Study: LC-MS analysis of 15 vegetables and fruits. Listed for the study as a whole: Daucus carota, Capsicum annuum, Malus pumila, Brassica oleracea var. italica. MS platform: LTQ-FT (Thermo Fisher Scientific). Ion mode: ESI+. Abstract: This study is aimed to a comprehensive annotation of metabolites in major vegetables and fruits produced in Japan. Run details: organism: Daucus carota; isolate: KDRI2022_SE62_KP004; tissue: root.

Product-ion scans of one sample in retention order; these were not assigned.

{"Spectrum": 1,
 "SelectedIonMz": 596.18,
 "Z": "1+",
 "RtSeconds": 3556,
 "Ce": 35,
 "peak_list": [[588.31, 26], [579.36, 100], [577.04, 26], [565.57, 26], [562.23, 66], [561.16, 26], [552.90, 48], [537.25, 24], [505.06, 27], [410.36, 76], [373.15, 40], [358.06, 23], [314.37, 20], [201.18, 22]]}

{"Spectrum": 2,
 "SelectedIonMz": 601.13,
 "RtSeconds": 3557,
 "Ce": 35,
 "peak_list": [[584.34, 8], [583.23, 100], [582.62, 27], [557.13, 46], [479.09, 6], [472.52, 6], [471.11, 11], [463.14, 5], [453.21, 10], [325.10, 4]]}

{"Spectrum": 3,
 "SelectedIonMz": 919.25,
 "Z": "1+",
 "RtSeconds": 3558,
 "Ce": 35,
 "peak_list": [[287.06, 100]]}

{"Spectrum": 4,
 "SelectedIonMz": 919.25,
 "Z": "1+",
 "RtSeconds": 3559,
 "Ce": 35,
 "peak_list": [[288.06, 27], [287.04, 100]]}

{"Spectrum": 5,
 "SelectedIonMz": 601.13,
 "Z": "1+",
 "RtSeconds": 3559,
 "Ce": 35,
 "peak_list": [[584.43, 6], [583.08, 100], [579.82, 6], [558.27, 15], [557.21, 62], [555.17, 7], [525.53, 11], [472.46, 5], [471.71, 13], [470.93, 13], [462.84, 17], [454.37, 18], [453.34, 19], [363.42, 5]]}

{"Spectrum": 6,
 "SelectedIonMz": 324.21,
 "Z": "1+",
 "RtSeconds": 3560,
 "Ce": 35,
 "peak_list": [[268.15, 100]]}

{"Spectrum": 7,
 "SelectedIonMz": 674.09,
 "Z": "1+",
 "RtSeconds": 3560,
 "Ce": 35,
 "peak_list": [[655.50, 5], [650.60, 4], [633.10, 100], [632.37, 7], [592.72, 6], [217.21, 4]]}

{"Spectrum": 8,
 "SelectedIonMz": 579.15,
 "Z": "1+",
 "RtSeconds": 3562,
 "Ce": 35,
 "peak_list": [[560.91, 100], [560.22, 32], [543.19, 60]]}

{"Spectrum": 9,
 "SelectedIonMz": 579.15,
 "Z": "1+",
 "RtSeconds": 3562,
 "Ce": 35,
 "peak_list": [[570.91, 6], [563.21, 9], [562.18, 100], [561.34, 71], [544.28, 57], [543.63, 26], [535.31, 6], [489.15, 5], [451.20, 5], [433.44, 10], [389.46, 6], [257.11, 7]]}

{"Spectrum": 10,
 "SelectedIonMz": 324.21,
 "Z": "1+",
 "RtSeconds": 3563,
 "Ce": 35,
 "peak_list": [[268.10, 100]]}

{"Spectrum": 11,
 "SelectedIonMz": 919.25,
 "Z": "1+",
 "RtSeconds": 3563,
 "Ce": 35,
 "peak_list": [[288.06, 30], [287.01, 100]]}

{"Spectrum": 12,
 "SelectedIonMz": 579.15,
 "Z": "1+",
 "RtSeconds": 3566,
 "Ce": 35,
 "peak_list": [[560.92, 100], [560.28, 27], [543.14, 45], [535.15, 6]]}

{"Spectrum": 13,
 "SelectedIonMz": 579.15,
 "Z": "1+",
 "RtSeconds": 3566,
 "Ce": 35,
 "peak_list": [[562.82, 11], [561.89, 100], [561.21, 25], [544.23, 20], [543.42, 5], [536.28, 5], [535.18, 10], [520.94, 6], [505.23, 7], [501.30, 5], [493.15, 5], [477.21, 7], [434.41, 7], [433.24, 13]]}

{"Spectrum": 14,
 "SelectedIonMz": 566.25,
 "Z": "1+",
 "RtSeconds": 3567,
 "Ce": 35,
 "peak_list": [[548.28, 6], [491.19, 10], [437.10, 15], [419.20, 100], [274.09, 6], [178.99, 6]]}

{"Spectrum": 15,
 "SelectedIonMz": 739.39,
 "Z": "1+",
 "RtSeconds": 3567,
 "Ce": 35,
 "peak_list": [[731.46, 60], [720.84, 100], [701.18, 51], [696.42, 38], [674.98, 42], [643.05, 25], [607.66, 78], [589.58, 27], [573.07, 25], [499.19, 26], [490.30, 26], [379.13, 19], [353.12, 23], [350.06, 21]]}

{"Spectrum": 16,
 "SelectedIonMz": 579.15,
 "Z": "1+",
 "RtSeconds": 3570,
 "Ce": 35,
 "peak_list": [[560.96, 100], [560.20, 18], [543.24, 39], [535.24, 15], [533.10, 5], [517.09, 6]]}

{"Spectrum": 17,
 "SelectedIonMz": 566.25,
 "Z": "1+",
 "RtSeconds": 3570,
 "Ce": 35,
 "peak_list": [[548.31, 5], [491.21, 10], [436.97, 20], [419.21, 100], [274.12, 6], [179.03, 8]]}

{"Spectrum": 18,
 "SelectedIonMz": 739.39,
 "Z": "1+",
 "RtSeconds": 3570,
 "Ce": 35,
 "peak_list": [[724.12, 63], [711.94, 49], [707.75, 27], [703.13, 40], [669.56, 49], [649.11, 100], [633.19, 74], [598.23, 39], [581.55, 31], [559.13, 97], [497.13, 29], [429.23, 27], [313.20, 28], [279.46, 51]]}

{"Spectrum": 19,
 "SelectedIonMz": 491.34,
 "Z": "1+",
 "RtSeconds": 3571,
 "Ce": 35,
 "peak_list": [[477.08, 6], [473.25, 100], [455.13, 7], [445.21, 87], [427.03, 14], [405.18, 11], [353.03, 7], [339.23, 53], [321.34, 16], [317.30, 17], [264.94, 7], [254.86, 7], [204.97, 17], [165.01, 20]]}

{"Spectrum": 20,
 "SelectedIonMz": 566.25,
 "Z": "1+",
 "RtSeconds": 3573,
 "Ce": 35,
 "peak_list": [[548.31, 6], [491.24, 10], [437.12, 17], [419.21, 100], [402.05, 7], [274.09, 7], [178.91, 8]]}

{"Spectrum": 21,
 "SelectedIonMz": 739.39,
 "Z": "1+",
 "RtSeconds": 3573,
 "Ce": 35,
 "peak_list": [[739.63, 25], [723.91, 100], [720.93, 20], [693.36, 30], [683.47, 49], [679.39, 24], [678.19, 25], [610.19, 32], [605.46, 26], [539.33, 25], [501.04, 29], [440.85, 24], [383.22, 48], [315.12, 34]]}

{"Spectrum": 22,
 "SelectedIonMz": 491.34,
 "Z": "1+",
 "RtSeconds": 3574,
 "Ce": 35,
 "peak_list": [[473.33, 100], [455.18, 5], [445.15, 64], [444.50, 13], [427.12, 10], [420.36, 6], [353.17, 8], [339.19, 46], [321.27, 5], [317.30, 6], [232.92, 6], [205.06, 6], [189.02, 5], [165.12, 8]]}

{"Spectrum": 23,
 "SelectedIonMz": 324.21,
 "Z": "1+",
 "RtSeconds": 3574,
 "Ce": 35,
 "peak_list": [[268.10, 100]]}

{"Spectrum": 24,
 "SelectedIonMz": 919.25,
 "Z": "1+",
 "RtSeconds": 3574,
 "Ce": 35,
 "peak_list": [[288.11, 20], [287.12, 100]]}

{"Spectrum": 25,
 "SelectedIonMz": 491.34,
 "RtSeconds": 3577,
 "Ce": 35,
 "peak_list": [[473.27, 100], [459.33, 8], [445.14, 82], [431.66, 6], [430.97, 6], [427.21, 14], [393.85, 8], [339.29, 41], [322.99, 6], [296.40, 6], [293.03, 13], [205.02, 26], [174.98, 6], [165.05, 11]]}

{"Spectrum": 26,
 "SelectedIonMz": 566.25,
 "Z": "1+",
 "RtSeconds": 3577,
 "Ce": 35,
 "peak_list": [[549.25, 13], [548.58, 7], [492.15, 9], [491.23, 8], [438.16, 9], [437.01, 36], [420.30, 97], [419.28, 100], [274.98, 8], [274.13, 16], [179.02, 6]]}

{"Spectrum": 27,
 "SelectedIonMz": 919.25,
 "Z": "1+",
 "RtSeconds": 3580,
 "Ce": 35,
 "peak_list": [[287.03, 100]]}

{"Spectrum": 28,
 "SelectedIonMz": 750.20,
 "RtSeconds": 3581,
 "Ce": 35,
 "peak_list": [[732.22, 50], [731.52, 86], [717.81, 35], [708.72, 42], [703.75, 50], [652.40, 34], [640.17, 41], [582.51, 44], [577.36, 28], [521.49, 100], [440.96, 23], [440.08, 33], [425.36, 28], [293.57, 43]]}

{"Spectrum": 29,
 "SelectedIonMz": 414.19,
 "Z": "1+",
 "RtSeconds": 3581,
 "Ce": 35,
 "peak_list": [[396.23, 24], [395.60, 12], [340.15, 18], [324.06, 5], [301.10, 5], [293.33, 5], [288.13, 8], [246.14, 8], [211.11, 80], [203.98, 24], [195.09, 100], [185.99, 13], [177.07, 6], [134.73, 4]]}

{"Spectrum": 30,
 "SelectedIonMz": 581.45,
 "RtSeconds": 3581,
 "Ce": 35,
 "peak_list": [[563.04, 5], [288.10, 5], [287.07, 100]]}

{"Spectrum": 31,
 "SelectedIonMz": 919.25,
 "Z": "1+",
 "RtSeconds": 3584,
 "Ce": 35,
 "peak_list": [[287.11, 100]]}

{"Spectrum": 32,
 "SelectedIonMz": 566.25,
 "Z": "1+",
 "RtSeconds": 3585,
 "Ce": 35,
 "peak_list": [[549.20, 8], [548.20, 9], [438.14, 10], [437.20, 24], [420.20, 83], [419.20, 100], [307.98, 6], [275.03, 7], [274.00, 17], [178.95, 10]]}

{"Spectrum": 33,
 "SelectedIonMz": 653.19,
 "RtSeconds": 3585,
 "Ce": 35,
 "peak_list": [[635.42, 19], [634.73, 13], [629.44, 13], [617.07, 13], [613.12, 10], [535.21, 12], [461.12, 38], [460.48, 61], [443.14, 13], [401.08, 10], [341.31, 11], [323.16, 100], [261.11, 11], [256.20, 22]]}

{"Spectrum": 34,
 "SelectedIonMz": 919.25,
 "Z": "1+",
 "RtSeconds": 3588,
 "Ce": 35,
 "peak_list": [[287.02, 100]]}

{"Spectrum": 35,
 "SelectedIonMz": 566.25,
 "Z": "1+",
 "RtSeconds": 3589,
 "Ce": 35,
 "peak_list": [[549.25, 5], [548.23, 13], [492.15, 6], [491.20, 8], [438.10, 11], [437.04, 27], [420.32, 71], [419.23, 100], [275.04, 6], [274.03, 27], [179.05, 10]]}

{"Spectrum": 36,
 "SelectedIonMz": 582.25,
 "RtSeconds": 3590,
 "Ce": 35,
 "peak_list": [[565.33, 11], [564.35, 100], [563.73, 61], [507.37, 16], [489.16, 19], [471.16, 22], [463.30, 15], [453.14, 29], [443.19, 15], [435.19, 95], [332.33, 11], [288.16, 97], [287.08, 70], [275.19, 11]]}

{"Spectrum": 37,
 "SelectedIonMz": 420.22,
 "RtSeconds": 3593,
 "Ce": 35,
 "peak_list": [[402.03, 19], [384.95, 12], [383.91, 7], [375.22, 8], [374.38, 6], [357.19, 45], [339.23, 14], [284.08, 100], [263.00, 7], [248.91, 61], [245.13, 10], [230.83, 20], [153.90, 12], [136.99, 97]]}

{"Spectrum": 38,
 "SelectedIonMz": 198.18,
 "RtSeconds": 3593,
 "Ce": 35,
 "peak_list": [[180.10, 53], [128.04, 27], [120.98, 64], [114.02, 30], [110.92, 30], [106.82, 53], [99.93, 33], [96.90, 90], [94.87, 50], [92.94, 40], [82.85, 100], [80.83, 40], [68.87, 42], [66.82, 28]]}

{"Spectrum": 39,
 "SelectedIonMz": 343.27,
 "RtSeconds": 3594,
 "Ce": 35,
 "peak_list": [[325.26, 100], [307.32, 6]]}

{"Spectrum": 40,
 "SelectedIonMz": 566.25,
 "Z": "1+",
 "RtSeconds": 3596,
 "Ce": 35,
 "peak_list": [[548.36, 16], [547.71, 4], [491.21, 5], [437.13, 21], [419.25, 100], [308.15, 7], [274.10, 9], [178.93, 6]]}

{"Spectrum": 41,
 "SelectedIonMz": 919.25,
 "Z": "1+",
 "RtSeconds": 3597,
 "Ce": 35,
 "peak_list": [[288.08, 23], [287.04, 100]]}

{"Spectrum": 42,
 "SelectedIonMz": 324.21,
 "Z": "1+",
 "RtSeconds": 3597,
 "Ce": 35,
 "peak_list": [[268.12, 100]]}

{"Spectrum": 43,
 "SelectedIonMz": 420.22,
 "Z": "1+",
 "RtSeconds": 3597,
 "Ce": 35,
 "peak_list": [[402.45, 9], [388.75, 7], [385.09, 5], [374.77, 5], [357.20, 18], [349.19, 9], [339.25, 6], [317.16, 4], [284.01, 100], [248.85, 76], [230.70, 37], [154.00, 11], [137.04, 90], [126.94, 6]]}

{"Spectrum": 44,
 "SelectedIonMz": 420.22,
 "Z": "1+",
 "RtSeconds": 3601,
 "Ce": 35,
 "peak_list": [[402.39, 7], [384.92, 7], [378.93, 5], [374.68, 5], [371.04, 5], [357.03, 25], [284.05, 100], [266.00, 5], [248.94, 71], [247.80, 4], [230.89, 36], [153.90, 17], [136.99, 78], [126.72, 5]]}

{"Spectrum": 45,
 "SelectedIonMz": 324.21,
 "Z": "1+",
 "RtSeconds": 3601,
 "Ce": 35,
 "peak_list": [[268.12, 100]]}

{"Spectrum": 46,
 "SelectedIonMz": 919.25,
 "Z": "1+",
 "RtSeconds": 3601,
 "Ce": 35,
 "peak_list": [[288.05, 24], [287.09, 100]]}

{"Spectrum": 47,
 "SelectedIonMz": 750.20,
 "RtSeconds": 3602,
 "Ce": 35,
 "peak_list": [[732.93, 18], [731.12, 30], [721.37, 100], [703.80, 36], [689.46, 17], [668.94, 65], [663.01, 19], [603.45, 29], [536.08, 26], [453.49, 19], [395.01, 17], [354.06, 18], [306.95, 14], [281.18, 22]]}

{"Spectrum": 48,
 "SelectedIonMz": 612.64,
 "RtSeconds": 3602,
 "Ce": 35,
 "peak_list": [[603.00, 78], [595.06, 100], [594.00, 63], [554.50, 39], [550.43, 30], [538.29, 37], [537.41, 47], [492.29, 46], [483.12, 29], [446.63, 67], [413.88, 50], [387.25, 41], [310.32, 86], [288.49, 39]]}

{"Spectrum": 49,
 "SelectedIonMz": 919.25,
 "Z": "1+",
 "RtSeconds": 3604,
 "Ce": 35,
 "peak_list": [[288.02, 30], [287.01, 100]]}

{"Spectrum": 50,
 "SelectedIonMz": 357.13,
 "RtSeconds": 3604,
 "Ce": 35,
 "peak_list": [[339.14, 100], [327.12, 17], [321.18, 69], [307.12, 4]]}

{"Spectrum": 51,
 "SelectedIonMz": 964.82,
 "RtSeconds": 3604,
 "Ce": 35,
 "peak_list": [[947.30, 80], [920.92, 80], [912.14, 61], [889.54, 100], [627.29, 71], [626.49, 69], [562.28, 97], [473.22, 45]]}

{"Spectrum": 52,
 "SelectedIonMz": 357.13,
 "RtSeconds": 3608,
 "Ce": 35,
 "peak_list": [[339.07, 100], [327.18, 13], [321.24, 61]]}

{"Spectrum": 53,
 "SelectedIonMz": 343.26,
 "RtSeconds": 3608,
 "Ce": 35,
 "peak_list": [[325.22, 100], [307.22, 5]]}

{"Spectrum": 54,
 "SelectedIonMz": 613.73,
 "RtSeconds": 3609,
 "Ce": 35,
 "peak_list": [[595.41, 100], [582.36, 22], [581.28, 60], [552.64, 26], [539.12, 33], [495.44, 22], [485.14, 46], [481.39, 27], [469.23, 21], [466.50, 20], [453.96, 38], [345.28, 23], [339.29, 20], [324.80, 26]]}

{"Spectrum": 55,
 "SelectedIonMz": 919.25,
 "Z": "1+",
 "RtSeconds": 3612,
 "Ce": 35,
 "peak_list": [[287.11, 100]]}

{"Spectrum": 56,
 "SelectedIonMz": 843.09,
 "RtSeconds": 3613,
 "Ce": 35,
 "peak_list": [[815.97, 100], [804.94, 48], [796.65, 54], [783.86, 38], [746.93, 49], [713.34, 18], [658.94, 33], [595.59, 60], [425.33, 24], [384.12, 37], [309.33, 33]]}

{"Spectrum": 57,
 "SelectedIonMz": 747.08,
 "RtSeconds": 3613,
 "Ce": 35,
 "peak_list": [[728.28, 73], [705.51, 100], [703.42, 54], [688.55, 45], [684.12, 55], [655.82, 38], [641.73, 33], [611.85, 36], [579.46, 34], [564.21, 49], [527.75, 38], [396.46, 58], [380.26, 53], [289.06, 64]]}

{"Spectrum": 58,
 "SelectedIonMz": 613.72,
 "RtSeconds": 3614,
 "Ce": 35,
 "peak_list": [[596.35, 31], [594.84, 100], [580.47, 46], [570.57, 72], [569.00, 41], [520.63, 36], [485.28, 50], [467.51, 56], [466.62, 58], [454.23, 44], [443.31, 36], [441.14, 41], [425.30, 36], [357.22, 68]]}

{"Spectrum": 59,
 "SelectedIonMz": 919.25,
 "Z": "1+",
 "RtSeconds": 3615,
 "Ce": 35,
 "peak_list": [[287.02, 100]]}

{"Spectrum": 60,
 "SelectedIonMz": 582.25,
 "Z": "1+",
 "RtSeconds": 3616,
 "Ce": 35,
 "peak_list": [[564.11, 100], [507.22, 31], [489.16, 24], [453.10, 72], [435.30, 67], [417.23, 23], [378.31, 23], [332.16, 24], [311.05, 27], [309.28, 26], [291.07, 25], [288.08, 51], [287.09, 50], [190.99, 26]]}

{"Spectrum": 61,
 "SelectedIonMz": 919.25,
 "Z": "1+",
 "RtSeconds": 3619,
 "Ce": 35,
 "peak_list": [[287.09, 100]]}

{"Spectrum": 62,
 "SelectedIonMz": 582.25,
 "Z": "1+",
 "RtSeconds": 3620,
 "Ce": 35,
 "peak_list": [[564.24, 96], [507.18, 34], [453.14, 100], [435.19, 94], [417.28, 24], [364.97, 14], [360.23, 12], [350.25, 15], [311.00, 30], [288.07, 39], [287.11, 44], [257.17, 19], [229.09, 18], [191.01, 25]]}

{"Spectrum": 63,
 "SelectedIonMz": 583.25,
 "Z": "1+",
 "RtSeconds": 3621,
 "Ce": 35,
 "peak_list": [[565.20, 89], [564.28, 79], [508.30, 31], [454.28, 42], [453.14, 76], [436.27, 67], [435.29, 100], [417.25, 21], [310.97, 31], [289.14, 23], [257.23, 18], [245.00, 20], [229.14, 19], [190.73, 30]]}

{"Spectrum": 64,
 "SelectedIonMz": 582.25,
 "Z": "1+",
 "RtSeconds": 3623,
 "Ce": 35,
 "peak_list": [[564.21, 100], [507.28, 40], [453.06, 79], [435.21, 84], [417.31, 24], [360.14, 14], [332.19, 13], [311.14, 26], [291.14, 16], [287.96, 20], [286.99, 22], [257.08, 13], [229.11, 14], [191.00, 16]]}

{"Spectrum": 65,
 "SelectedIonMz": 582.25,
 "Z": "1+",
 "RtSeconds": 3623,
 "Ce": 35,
 "peak_list": [[565.25, 91], [564.24, 79], [508.31, 25], [507.29, 34], [454.20, 71], [453.12, 92], [436.26, 58], [435.13, 100], [418.18, 24], [332.22, 25], [311.06, 36], [257.18, 21], [244.94, 22], [190.94, 20]]}

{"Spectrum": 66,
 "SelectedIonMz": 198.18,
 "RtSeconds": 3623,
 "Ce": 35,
 "peak_list": [[180.05, 42], [152.02, 23], [127.99, 26], [120.89, 47], [114.01, 34], [110.99, 37], [106.93, 52], [99.93, 33], [96.93, 84], [94.93, 41], [92.98, 46], [82.83, 100], [80.94, 37], [68.91, 43]]}

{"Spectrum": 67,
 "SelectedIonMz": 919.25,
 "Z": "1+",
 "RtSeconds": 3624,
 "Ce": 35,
 "peak_list": [[774.32, 4], [694.13, 6], [289.02, 12], [288.04, 59], [287.04, 100]]}

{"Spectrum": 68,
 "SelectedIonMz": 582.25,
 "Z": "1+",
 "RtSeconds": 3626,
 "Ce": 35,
 "peak_list": [[564.16, 68], [507.31, 34], [453.17, 100], [435.22, 91], [417.22, 36], [360.05, 16], [332.23, 19], [311.09, 21], [309.26, 16], [291.18, 17], [288.08, 20], [287.14, 17], [228.97, 19], [191.03, 16]]}

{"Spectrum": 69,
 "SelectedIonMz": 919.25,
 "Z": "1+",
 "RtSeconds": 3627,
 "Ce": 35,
 "peak_list": [[288.07, 30], [287.02, 100]]}

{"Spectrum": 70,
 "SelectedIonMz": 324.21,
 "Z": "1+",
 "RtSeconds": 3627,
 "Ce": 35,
 "peak_list": [[268.12, 100]]}

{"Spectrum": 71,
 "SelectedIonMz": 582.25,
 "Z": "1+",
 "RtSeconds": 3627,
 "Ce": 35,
 "peak_list": [[565.30, 79], [564.26, 98], [508.32, 33], [507.22, 47], [454.24, 69], [453.19, 71], [436.27, 59], [435.28, 100], [417.32, 27], [350.23, 32], [311.11, 23], [288.08, 20], [245.05, 29], [191.02, 32]]}

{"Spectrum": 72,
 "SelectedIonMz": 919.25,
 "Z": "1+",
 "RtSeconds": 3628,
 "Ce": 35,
 "peak_list": [[915.96, 5], [903.53, 5], [858.48, 6], [790.01, 4], [678.09, 6], [289.10, 8], [288.07, 65], [286.99, 100]]}

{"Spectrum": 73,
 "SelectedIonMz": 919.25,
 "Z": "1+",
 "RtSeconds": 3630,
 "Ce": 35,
 "peak_list": [[288.14, 28], [287.01, 100]]}

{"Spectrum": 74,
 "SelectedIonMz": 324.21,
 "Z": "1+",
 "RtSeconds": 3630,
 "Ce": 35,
 "peak_list": [[268.11, 100]]}

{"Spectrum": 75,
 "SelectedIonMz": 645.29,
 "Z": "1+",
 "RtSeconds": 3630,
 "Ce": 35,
 "peak_list": [[613.27, 100], [522.23, 6], [490.21, 4], [448.28, 4]]}

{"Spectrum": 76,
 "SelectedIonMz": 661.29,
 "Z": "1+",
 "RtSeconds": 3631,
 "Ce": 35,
 "peak_list": [[643.28, 27], [629.16, 100], [611.13, 16], [585.14, 8], [538.12, 32], [508.31, 13], [506.28, 7], [496.17, 8], [464.31, 4], [357.31, 5], [325.19, 15]]}

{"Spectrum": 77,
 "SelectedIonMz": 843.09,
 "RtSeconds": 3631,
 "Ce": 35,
 "peak_list": [[807.71, 43], [799.33, 100], [782.57, 31], [534.95, 19], [527.17, 82], [455.23, 67]]}

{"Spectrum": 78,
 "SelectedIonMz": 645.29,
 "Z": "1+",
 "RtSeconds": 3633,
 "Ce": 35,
 "peak_list": [[613.21, 100], [595.25, 4], [522.13, 8]]}

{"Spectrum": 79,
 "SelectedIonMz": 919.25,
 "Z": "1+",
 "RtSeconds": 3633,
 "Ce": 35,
 "peak_list": [[288.14, 26], [287.02, 100]]}

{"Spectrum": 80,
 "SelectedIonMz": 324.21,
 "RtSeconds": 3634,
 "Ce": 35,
 "peak_list": [[268.13, 100]]}

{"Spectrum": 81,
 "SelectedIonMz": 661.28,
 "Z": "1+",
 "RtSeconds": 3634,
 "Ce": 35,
 "peak_list": [[643.25, 46], [640.05, 5], [629.18, 100], [611.10, 12], [538.12, 50], [526.15, 9], [524.21, 4], [522.27, 10], [508.21, 15], [505.90, 4], [496.21, 11], [464.22, 6], [356.84, 10], [298.99, 5]]}

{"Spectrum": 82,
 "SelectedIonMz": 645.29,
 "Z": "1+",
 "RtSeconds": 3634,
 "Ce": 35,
 "peak_list": [[614.26, 100], [523.14, 4], [491.30, 6]]}

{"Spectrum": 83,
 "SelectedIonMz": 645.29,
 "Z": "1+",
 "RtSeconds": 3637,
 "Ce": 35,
 "peak_list": [[613.22, 100], [522.18, 5]]}

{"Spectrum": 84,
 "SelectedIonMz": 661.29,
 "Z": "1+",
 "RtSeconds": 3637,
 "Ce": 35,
 "peak_list": [[643.24, 44], [629.28, 100], [611.38, 13], [585.18, 11], [538.07, 55], [522.17, 6], [508.37, 18], [496.06, 15], [494.19, 5], [476.25, 7], [356.43, 6], [325.04, 10]]}

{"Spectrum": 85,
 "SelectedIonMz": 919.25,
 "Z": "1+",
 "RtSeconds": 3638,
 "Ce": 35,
 "peak_list": [[288.14, 33], [287.07, 100]]}

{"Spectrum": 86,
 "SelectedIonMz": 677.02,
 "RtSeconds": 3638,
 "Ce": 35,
 "peak_list": [[660.78, 22], [657.89, 100], [645.19, 36], [644.11, 52], [632.32, 60], [631.19, 51], [628.75, 45], [618.47, 47], [591.25, 25], [587.58, 18], [536.12, 23], [532.36, 33], [508.41, 24], [344.18, 25]]}

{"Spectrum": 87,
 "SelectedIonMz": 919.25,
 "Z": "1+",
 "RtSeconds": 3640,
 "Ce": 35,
 "peak_list": [[287.15, 100]]}

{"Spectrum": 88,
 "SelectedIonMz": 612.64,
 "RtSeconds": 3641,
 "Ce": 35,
 "peak_list": [[594.91, 100], [580.10, 24], [576.68, 16], [565.58, 23], [551.08, 56], [548.81, 34], [509.63, 16], [499.15, 60], [494.05, 23], [487.06, 17], [483.07, 70], [478.29, 23], [462.05, 24], [460.20, 24]]}

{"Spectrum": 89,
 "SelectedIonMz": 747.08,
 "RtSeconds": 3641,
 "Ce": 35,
 "peak_list": [[738.94, 20], [710.78, 91], [709.10, 24], [656.61, 47], [644.87, 66], [608.25, 100], [599.05, 18], [559.33, 19], [363.18, 25], [329.27, 30], [321.32, 18], [319.30, 28], [295.49, 35], [287.23, 19]]}

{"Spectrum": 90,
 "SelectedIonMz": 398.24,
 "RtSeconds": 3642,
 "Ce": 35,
 "peak_list": [[380.27, 11], [354.40, 8], [353.36, 8], [352.31, 100], [337.38, 4], [307.35, 18]]}

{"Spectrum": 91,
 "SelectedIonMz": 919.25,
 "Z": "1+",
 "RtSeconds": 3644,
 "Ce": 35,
 "peak_list": [[287.08, 100]]}
